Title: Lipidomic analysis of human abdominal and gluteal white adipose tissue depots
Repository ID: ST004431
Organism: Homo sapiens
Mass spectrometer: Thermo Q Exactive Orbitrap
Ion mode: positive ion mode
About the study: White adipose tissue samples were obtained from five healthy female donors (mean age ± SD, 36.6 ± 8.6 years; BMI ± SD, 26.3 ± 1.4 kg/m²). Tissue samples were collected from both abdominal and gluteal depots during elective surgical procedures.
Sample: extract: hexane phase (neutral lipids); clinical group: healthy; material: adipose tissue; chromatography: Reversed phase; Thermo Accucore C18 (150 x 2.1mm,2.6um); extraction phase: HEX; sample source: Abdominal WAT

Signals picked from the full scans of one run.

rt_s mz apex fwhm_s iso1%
983 909.6945 6.7e5 30 52
983 411.3470 1.5e5 33 -
985 774.6600 4.0e5 43 43
985 780.6705 3.1e5 46 57
985 880.7585 2.6e5 46 -
985 437.3629 2.2e5 24 -
985 493.1228 1.5e5 429 -
985 476.3293 1.1e5 27 -
985 797.7420 9.9e4 43 -
988 803.6161 8.0e5 14 64
988 806.6863 3.8e5 38 50
988 881.7608 3.1e5 51 -
988 647.5593 2.6e5 11 -
988 945.7504 1.9e5 73 -
988 273.1852 1.4e5 332 -
988 938.7836 1.1e5 11 -
991 311.9294 1.8e5 392 -
991 523.4725 1.3e5 19 -
994 830.6880 1.2e5 16 -
996 838.6923 1.5e6 16 57
996 656.6321 7.2e5 13 -
996 843.6479 6.6e5 19 59
996 855.7439 2.3e5 57 -
996 856.7454 2.1e5 22 -
996 859.6217 1.9e5 30 -
996 304.1545 1.0e5 24 -
999 843.7299 8.1e5 16 -
999 498.9020 5.0e5 369 -
999 832.7027 4.0e5 33 56
999 760.6456 3.5e5 16 -
999 902.7798 2.7e5 75 74
999 556.8607 2.4e5 396 -
999 855.7045 2.3e5 52 -
999 887.6373 2.0e5 14 -
999 837.6636 1.6e5 14 -
999 702.8642 1.6e5 234 -
999 811.6434 1.3e5 30 -
999 832.2410 1.2e5 24 -
999 578.5225 9.4e4 30 -
1002 540.4696 9.4e5 35 43
